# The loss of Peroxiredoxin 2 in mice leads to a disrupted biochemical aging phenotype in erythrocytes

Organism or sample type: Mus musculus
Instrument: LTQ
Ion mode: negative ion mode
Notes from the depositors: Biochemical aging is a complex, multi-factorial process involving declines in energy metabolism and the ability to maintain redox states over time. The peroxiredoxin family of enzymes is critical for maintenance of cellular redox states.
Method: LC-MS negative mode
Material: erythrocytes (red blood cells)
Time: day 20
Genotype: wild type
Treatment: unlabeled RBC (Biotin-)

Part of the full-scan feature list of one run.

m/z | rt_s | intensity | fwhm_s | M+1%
705.7 | 317 | 2.6e3 | 5 | -
545.3 | 317 | 2.1e3 | 3 | -
490.2 | 317 | 1.6e4 | 2 | -
820.5 | 317 | 1.5e4 | 2 | -
500.2 | 317 | 1.4e4 | 2 | -
152.2 | 317 | 1.3e4 | 10 | -
144.1 | 317 | 1.3e4 | 5 | -
132.3 | 317 | 1.3e4 | 2 | -
306.3 | 317 | 1.2e4 | 2 | -
484.2 | 317 | 1.0e4 | 3 | -
493.4 | 317 | 1.0e4 | 4 | 42
168.2 | 317 | 9.3e3 | 6 | -
870.4 | 317 | 8.9e3 | 2 | -
379.0 | 317 | 8.5e3 | 3 | -
549.1 | 317 | 8.3e3 | 3 | -
350.5 | 317 | 8.2e3 | 4 | -
221.1 | 317 | 7.6e3 | 3 | -
613.1 | 317 | 7.3e3 | 2 | -
450.5 | 317 | 7.1e3 | 6 | -
610.1 | 317 | 6.7e3 | 2 | -
451.3 | 317 | 6.5e3 | 5 | -
142.3 | 317 | 6.2e3 | 4 | -
535.6 | 317 | 6.0e3 | 3 | -
494.8 | 317 | 5.7e3 | 3 | -
621.9 | 317 | 5.6e3 | 4 | -
528.0 | 317 | 5.3e3 | 2 | -
732.8 | 317 | 5.2e3 | 3 | -
248.2 | 317 | 5.0e3 | 7 | -
522.3 | 317 | 4.2e3 | 4 | -
110.2 | 317 | 3.0e3 | 5 | -
884.0 | 318 | 1.5e4 | 4 | -
532.5 | 318 | 1.3e4 | 3 | -
470.5 | 318 | 1.2e4 | 2 | -
858.5 | 318 | 1.1e4 | 3 | -
520.6 | 318 | 1.0e4 | 5 | -
141.2 | 318 | 1.0e4 | 9 | -
126.2 | 318 | 9.8e3 | 2 | -
335.4 | 318 | 9.7e3 | 2 | -
479.5 | 318 | 9.2e3 | 4 | -
871.3 | 318 | 9.0e3 | 3 | -
380.3 | 318 | 8.2e3 | 4 | -
176.1 | 318 | 7.8e3 | 2 | -
376.3 | 318 | 7.5e3 | 5 | -
182.2 | 318 | 7.3e3 | 11 | -
530.4 | 318 | 7.2e3 | 1 | -
525.3 | 318 | 6.8e3 | 5 | -
618.4 | 318 | 6.6e3 | 4 | -
160.1 | 318 | 6.5e3 | 4 | -
877.8 | 318 | 6.5e3 | 4 | 52
592.4 | 318 | 6.4e3 | 7 | -
768.3 | 318 | 6.0e3 | 2 | -
576.5 | 318 | 5.9e3 | 4 | -
558.1 | 318 | 5.4e3 | 2 | -
626.1 | 318 | 5.2e3 | 2 | -
640.8 | 318 | 5.0e3 | 3 | -
574.2 | 318 | 4.6e3 | 3 | -
202.2 | 318 | 4.5e3 | 5 | -
674.6 | 318 | 3.1e3 | 4 | -
699.4 | 318 | 2.8e3 | 3 | -
361.1 | 318 | 1.5e4 | 3 | 38
431.3 | 318 | 1.0e4 | 6 | 45
501.2 | 318 | 9.2e3 | 4 | 48
336.3 | 318 | 8.7e3 | 2 | -
108.3 | 318 | 7.6e3 | 3 | -
660.8 | 318 | 7.0e3 | 2 | -
634.8 | 318 | 4.7e3 | 4 | -
693.4 | 318 | 3.6e3 | 2 | -
485.5 | 318 | 1.3e4 | 2 | -
372.0 | 318 | 1.2e4 | 3 | -
263.3 | 318 | 9.7e3 | 4 | -
394.1 | 318 | 6.6e3 | 4 | -
859.9 | 318 | 5.3e3 | 2 | -
611.0 | 318 | 4.9e3 | 3 | -
764.6 | 318 | 4.8e3 | 4 | -
553.4 | 318 | 4.5e3 | 9 | -
836.6 | 318 | 3.7e3 | 2 | -
191.3 | 319 | 1.0e4 | 3 | -
518.5 | 319 | 7.5e3 | 4 | -
547.3 | 319 | 7.4e3 | 3 | -
452.6 | 319 | 6.5e3 | 2 | -
608.7 | 319 | 5.8e3 | 3 | -
234.2 | 319 | 5.7e3 | 6 | -
224.2 | 319 | 4.3e3 | 12 | -
584.4 | 319 | 2.6e3 | 6 | -
457.3 | 319 | 1.5e4 | 4 | -
474.9 | 319 | 1.2e4 | 3 | -
209.2 | 319 | 9.3e3 | 5 | -
642.7 | 319 | 6.0e3 | 2 | -
246.1 | 319 | 5.2e3 | 2 | -
642.1 | 319 | 4.5e3 | 3 | -
156.2 | 319 | 3.9e3 | 10 | -
774.7 | 319 | 2.4e3 | 2 | -
364.3 | 319 | 1.5e4 | 6 | -
394.9 | 319 | 1.3e4 | 3 | 36
375.1 | 319 | 1.3e4 | 3 | -
638.3 | 319 | 8.6e3 | 3 | -
473.3 | 319 | 7.4e3 | 4 | -
448.5 | 319 | 7.4e3 | 4 | -
529.4 | 319 | 6.3e3 | 8 | -
502.2 | 319 | 5.5e3 | 4 | -
724.1 | 319 | 3.9e3 | 3 | -
872.3 | 319 | 3.5e3 | 2 | -
902.0 | 319 | 2.4e3 | 4 | -
109.1 | 320 | 1.3e4 | 11 | -
197.2 | 320 | 1.2e4 | 10 | -
513.0 | 320 | 9.9e3 | 1 | -
408.3 | 320 | 9.4e3 | 6 | -
570.3 | 320 | 7.8e3 | 3 | -
551.0 | 320 | 4.5e3 | 7 | -
564.4 | 320 | 4.4e3 | 3 | -
206.2 | 320 | 4.1e3 | 3 | -
363.2 | 320 | 1.5e4 | 3 | -
511.2 | 320 | 1.3e4 | 3 | -
477.4 | 320 | 1.3e4 | 6 | -
449.5 | 320 | 1.3e4 | 2 | -
358.4 | 320 | 1.1e4 | 2 | -
504.9 | 320 | 1.1e4 | 3 | -
866.1 | 320 | 9.2e3 | 3 | -
466.3 | 320 | 9.0e3 | 3 | -
468.3 | 320 | 8.7e3 | 3 | -
609.7 | 320 | 8.5e3 | 2 | -
607.7 | 320 | 6.2e3 | 2 | -
116.1 | 320 | 5.9e3 | 5 | -
435.1 | 320 | 5.1e3 | 4 | -
571.4 | 320 | 5.0e3 | 2 | -
669.3 | 320 | 4.4e3 | 3 | -
894.6 | 320 | 4.2e3 | 3 | -
585.0 | 320 | 3.0e3 | 5 | -
558.8 | 320 | 3.0e3 | 5 | -
240.5 | 321 | 1.4e4 | 3 | -
274.3 | 321 | 1.3e4 | 2 | -
658.5 | 321 | 1.1e4 | 2 | -
871.4 | 321 | 1.1e4 | 2 | -
402.2 | 321 | 1.0e4 | 3 | -
599.7 | 321 | 9.2e3 | 2 | -
467.0 | 321 | 9.1e3 | 4 | -
505.5 | 321 | 8.5e3 | 10 | -
495.5 | 321 | 8.1e3 | 2 | -
463.5 | 321 | 7.8e3 | 2 | -
435.6 | 321 | 7.8e3 | 5 | -
594.1 | 321 | 7.1e3 | 3 | -
667.3 | 321 | 7.1e3 | 2 | -
461.5 | 321 | 7.0e3 | 2 | -
624.5 | 321 | 6.6e3 | 4 | -
524.4 | 321 | 6.3e3 | 2 | -
140.3 | 321 | 4.8e3 | 2 | -
629.7 | 321 | 3.0e3 | 3 | -
606.4 | 321 | 2.5e3 | 8 | -
530.6 | 321 | 1.5e4 | 2 | -
499.0 | 321 | 1.3e4 | 2 | -
794.6 | 321 | 1.3e4 | 3 | -
380.4 | 321 | 1.3e4 | 2 | -
117.2 | 321 | 1.2e4 | 8 | -
468.8 | 321 | 1.1e4 | 3 | -
162.2 | 321 | 1.1e4 | 7 | -
379.3 | 321 | 1.0e4 | 2 | -
108.0 | 321 | 9.4e3 | 5 | -
859.6 | 321 | 8.8e3 | 3 | -
846.4 | 321 | 8.2e3 | 3 | 77
738.4 | 321 | 7.6e3 | 2 | -
821.3 | 321 | 6.8e3 | 3 | -
586.3 | 321 | 5.9e3 | 3 | -
551.8 | 321 | 5.5e3 | 5 | -
588.5 | 321 | 5.4e3 | 3 | -
202.4 | 321 | 4.8e3 | 8 | -
695.2 | 321 | 4.7e3 | 3 | -
765.5 | 321 | 4.7e3 | 3 | -
543.3 | 321 | 4.0e3 | 3 | -
751.7 | 321 | 3.7e3 | 4 | -
771.2 | 321 | 2.5e3 | 3 | -
316.4 | 321 | 1.4e4 | 3 | -
501.2 | 321 | 1.3e4 | 3 | -
114.2 | 321 | 1.2e4 | 3 | -
876.7 | 321 | 9.5e3 | 2 | -
470.4 | 321 | 9.4e3 | 2 | -
795.1 | 321 | 8.2e3 | 3 | -
180.1 | 321 | 7.9e3 | 5 | -
503.4 | 321 | 6.9e3 | 3 | -
264.3 | 321 | 6.5e3 | 9 | -
451.6 | 321 | 6.5e3 | 4 | -
247.4 | 321 | 5.7e3 | 4 | -
575.3 | 321 | 4.1e3 | 3 | -
653.4 | 322 | 1.6e4 | 1 | -
392.9 | 322 | 1.2e4 | 2 | -
622.7 | 322 | 1.2e4 | 4 | -
497.3 | 322 | 1.2e4 | 3 | -
424.5 | 322 | 1.1e4 | 5 | -
498.2 | 322 | 8.2e3 | 3 | -
645.6 | 322 | 6.2e3 | 3 | -
623.7 | 322 | 8.2e3 | 3 | -
289.1 | 322 | 6.7e3 | 3 | -
534.5 | 322 | 5.5e3 | 2 | -
807.8 | 322 | 1.2e4 | 2 | -
416.3 | 322 | 9.5e3 | 3 | -
670.4 | 322 | 9.3e3 | 2 | -
465.6 | 322 | 5.2e3 | 4 | -
585.3 | 322 | 3.5e3 | 3 | -
616.6 | 322 | 3.5e3 | 3 | -
656.6 | 323 | 1.5e4 | 2 | 43
389.0 | 323 | 1.4e4 | 3 | -
438.5 | 323 | 1.3e4 | 2 | -
437.4 | 323 | 1.1e4 | 4 | -
219.2 | 323 | 8.6e3 | 12 | -
719.7 | 323 | 7.6e3 | 1 | -
461.2 | 323 | 7.4e3 | 2 | -
237.2 | 323 | 5.6e3 | 12 | -
598.5 | 323 | 2.6e3 | 2 | -
425.3 | 323 | 1.5e4 | 6 | -
554.7 | 323 | 1.3e4 | 4 | -
529.4 | 323 | 1.0e4 | 2 | -
335.4 | 323 | 9.1e3 | 2 | -
262.3 | 323 | 7.8e3 | 4 | -
286.2 | 323 | 5.5e3 | 3 | -
462.3 | 323 | 5.1e3 | 3 | -
287.1 | 324 | 1.4e4 | 3 | -
487.4 | 324 | 9.7e3 | 3 | -
356.4 | 324 | 8.3e3 | 8 | -
288.1 | 324 | 7.4e3 | 4 | -
342.4 | 324 | 5.7e3 | 2 | -
679.5 | 324 | 4.4e3 | 6 | -
805.3 | 324 | 4.1e3 | 4 | -
674.5 | 324 | 4.1e3 | 3 | -
625.4 | 324 | 3.9e3 | 4 | -
456.5 | 324 | 1.4e4 | 5 | -
384.5 | 324 | 1.1e4 | 4 | -
419.3 | 324 | 1.1e4 | 3 | -
431.3 | 324 | 1.1e4 | 2 | -
357.5 | 324 | 1.0e4 | 2 | -
268.5 | 324 | 1.0e4 | 4 | -
555.6 | 324 | 9.9e3 | 6 | -
466.3 | 324 | 5.7e3 | 4 | -
498.6 | 324 | 5.4e3 | 2 | -
688.7 | 324 | 4.4e3 | 1 | -
683.2 | 324 | 4.0e3 | 4 | -
902.7 | 324 | 2.8e3 | 5 | -
795.4 | 324 | 1.2e4 | 3 | -
410.5 | 324 | 1.1e4 | 6 | -
595.4 | 324 | 8.8e3 | 3 | -
764.6 | 324 | 8.0e3 | 6 | -
790.7 | 324 | 6.7e3 | 8 | -
611.3 | 324 | 6.3e3 | 4 | -
226.3 | 324 | 4.4e3 | 3 | -
409.5 | 325 | 1.5e4 | 5 | -
111.1 | 325 | 8.3e3 | 3 | -
479.4 | 325 | 8.0e3 | 4 | -
639.9 | 325 | 5.5e3 | 4 | -
869.5 | 325 | 4.9e3 | 5 | -
234.2 | 325 | 4.4e3 | 2 | -
684.3 | 325 | 4.2e3 | 2 | -
602.2 | 325 | 2.3e3 | 3 | -
513.2 | 325 | 1.6e4 | 3 | 54
451.4 | 325 | 1.3e4 | 3 | -
556.3 | 325 | 9.9e3 | 6 | -
448.4 | 325 | 9.4e3 | 12 | -
426.3 | 325 | 8.2e3 | 5 | -
542.4 | 325 | 7.8e3 | 4 | -
764.3 | 325 | 7.2e3 | 4 | -
655.7 | 325 | 6.3e3 | 3 | -
618.1 | 325 | 5.9e3 | 5 | -
504.4 | 325 | 5.0e3 | 4 | -
887.4 | 325 | 4.7e3 | 3 | -
344.2 | 325 | 1.5e4 | 4 | -
401.1 | 325 | 1.4e4 | 4 | -
429.7 | 325 | 1.3e4 | 1 | -
461.4 | 325 | 1.3e4 | 12 | -
608.6 | 325 | 1.2e4 | 2 | 32
499.3 | 325 | 1.2e4 | 2 | -
169.2 | 325 | 1.1e4 | 10 | -
566.4 | 325 | 1.1e4 | 2 | -
492.7 | 325 | 1.1e4 | 2 | -
494.4 | 325 | 1.0e4 | 2 | -
244.2 | 325 | 9.6e3 | 2 | -
774.6 | 325 | 8.6e3 | 8 | 43
543.5 | 325 | 8.5e3 | 2 | -
704.5 | 325 | 8.3e3 | 3 | -
116.2 | 325 | 7.8e3 | 6 | -
830.4 | 325 | 7.6e3 | 4 | -
376.3 | 325 | 7.3e3 | 11 | -
604.8 | 325 | 6.9e3 | 3 | -
235.3 | 325 | 6.6e3 | 9 | -
788.6 | 325 | 6.0e3 | 3 | -
680.6 | 325 | 5.8e3 | 4 | -
672.4 | 325 | 5.0e3 | 4 | -
204.2 | 325 | 3.9e3 | 4 | -
634.6 | 326 | 1.3e4 | 5 | -
670.0 | 326 | 1.2e4 | 2 | -
610.8 | 326 | 9.7e3 | 4 | -
392.4 | 326 | 9.2e3 | 3 | -
624.8 | 326 | 8.7e3 | 2 | -
374.0 | 326 | 7.9e3 | 4 | -
203.1 | 326 | 6.9e3 | 3 | -
682.2 | 326 | 6.9e3 | 3 | -
868.3 | 326 | 6.8e3 | 2 | -
632.1 | 326 | 6.8e3 | 4 | -
130.3 | 326 | 6.4e3 | 9 | -
526.5 | 326 | 6.2e3 | 4 | -
863.2 | 326 | 6.1e3 | 4 | -
258.3 | 326 | 6.0e3 | 3 | -
539.6 | 326 | 5.9e3 | 7 | -
702.4 | 326 | 5.8e3 | 2 | -
720.7 | 326 | 5.5e3 | 7 | -
458.0 | 326 | 5.4e3 | 3 | -
765.6 | 326 | 5.2e3 | 3 | -
837.7 | 326 | 4.3e3 | 4 | -
647.6 | 326 | 1.0e4 | 6 | -
399.6 | 326 | 1.0e4 | 8 | -
120.1 | 326 | 9.9e3 | 5 | -
470.5 | 326 | 9.0e3 | 2 | -
652.7 | 326 | 8.5e3 | 10 | -
594.5 | 326 | 7.8e3 | 3 | -
407.5 | 326 | 7.8e3 | 5 | -
391.2 | 326 | 7.6e3 | 7 | -
721.6 | 326 | 6.9e3 | 6 | -
500.4 | 326 | 6.7e3 | 5 | -
918.9 | 326 | 3.1e3 | 2 | -
919.5 | 326 | 2.7e3 | 3 | -
781.0 | 326 | 2.6e3 | 3 | -
373.6 | 326 | 1.1e4 | 6 | -
194.2 | 326 | 9.6e3 | 5 | -
464.4 | 326 | 8.0e3 | 4 | -
290.4 | 326 | 6.4e3 | 2 | -
549.5 | 326 | 5.0e3 | 3 | -
593.3 | 326 | 4.8e3 | 4 | -
322.3 | 326 | 4.7e3 | 2 | -
796.2 | 326 | 3.8e3 | 3 | -
749.5 | 326 | 3.8e3 | 3 | -
571.4 | 327 | 1.2e4 | 3 | -
334.5 | 327 | 1.2e4 | 5 | -
472.4 | 327 | 1.1e4 | 3 | -
496.4 | 327 | 1.0e4 | 4 | -
372.0 | 327 | 7.8e3 | 2 | -
206.5 | 327 | 6.0e3 | 3 | -
432.4 | 327 | 5.9e3 | 1 | -
498.3 | 327 | 5.6e3 | 2 | -
840.1 | 327 | 4.7e3 | 4 | -
440.3 | 327 | 1.3e4 | 4 | -
465.4 | 327 | 8.9e3 | 9 | -
578.2 | 327 | 8.5e3 | 5 | -
817.7 | 327 | 8.4e3 | 4 | -
580.4 | 327 | 8.3e3 | 2 | -
557.3 | 327 | 5.6e3 | 9 | -
790.4 | 328 | 1.3e4 | 3 | -
664.6 | 328 | 1.2e4 | 1 | -
650.7 | 328 | 1.1e4 | 3 | 60
620.8 | 328 | 8.3e3 | 4 | -
438.6 | 328 | 6.2e3 | 10 | -
610.4 | 328 | 4.7e3 | 4 | -
444.3 | 328 | 4.4e3 | 3 | -
505.2 | 328 | 4.1e3 | 2 | -
691.6 | 328 | 3.8e3 | 3 | -
302.3 | 328 | 1.5e4 | 1 | -
635.2 | 328 | 1.2e4 | 4 | -
506.4 | 328 | 1.1e4 | 6 | -
585.1 | 328 | 1.0e4 | 4 | -
442.6 | 328 | 1.0e4 | 7 | -
573.3 | 328 | 9.3e3 | 3 | -
230.2 | 328 | 8.6e3 | 6 | -
638.6 | 328 | 8.2e3 | 6 | -
554.5 | 328 | 6.4e3 | 3 | -
238.3 | 328 | 2.9e3 | 4 | -
146.2 | 328 | 1.3e4 | 8 | -
407.2 | 328 | 1.3e4 | 3 | -
572.4 | 328 | 1.1e4 | 5 | -
666.8 | 328 | 1.1e4 | 4 | -
210.1 | 328 | 8.7e3 | 3 | -
193.2 | 328 | 8.5e3 | 5 | -
507.5 | 328 | 8.5e3 | 6 | -
838.7 | 328 | 6.8e3 | 6 | -
551.2 | 328 | 6.6e3 | 3 | -
557.7 | 328 | 6.6e3 | 5 | -
272.6 | 328 | 6.1e3 | 3 | -
247.2 | 328 | 4.8e3 | 2 | -
878.8 | 328 | 3.9e3 | 4 | -
195.1 | 329 | 1.4e4 | 3 | -
694.7 | 329 | 1.4e4 | 3 | -
354.9 | 329 | 1.2e4 | 3 | -
382.4 | 329 | 1.2e4 | 6 | -
350.6 | 329 | 1.2e4 | 3 | -
441.4 | 329 | 1.1e4 | 7 | -
197.1 | 329 | 1.0e4 | 4 | -
368.4 | 329 | 1.0e4 | 2 | -
700.8 | 329 | 9.5e3 | 2 | 51
111.0 | 329 | 8.5e3 | 2 | -
722.8 | 329 | 8.5e3 | 6 | -
424.6 | 329 | 7.4e3 | 3 | -
868.0 | 329 | 7.2e3 | 3 | -
176.2 | 329 | 6.5e3 | 14 | -
738.4 | 329 | 6.0e3 | 4 | -
705.4 | 329 | 5.6e3 | 8 | -
428.0 | 329 | 5.4e3 | 3 | -
567.1 | 329 | 4.8e3 | 2 | -
525.5 | 329 | 4.3e3 | 3 | -
822.6 | 329 | 4.3e3 | 3 | -
884.6 | 329 | 1.3e4 | 6 | -
468.4 | 329 | 1.2e4 | 1 | -
818.9 | 329 | 1.2e4 | 3 | -
815.9 | 329 | 1.1e4 | 2 | -
366.6 | 329 | 1.1e4 | 3 | -
518.5 | 329 | 1.0e4 | 9 | -
538.1 | 329 | 1.0e4 | 3 | -
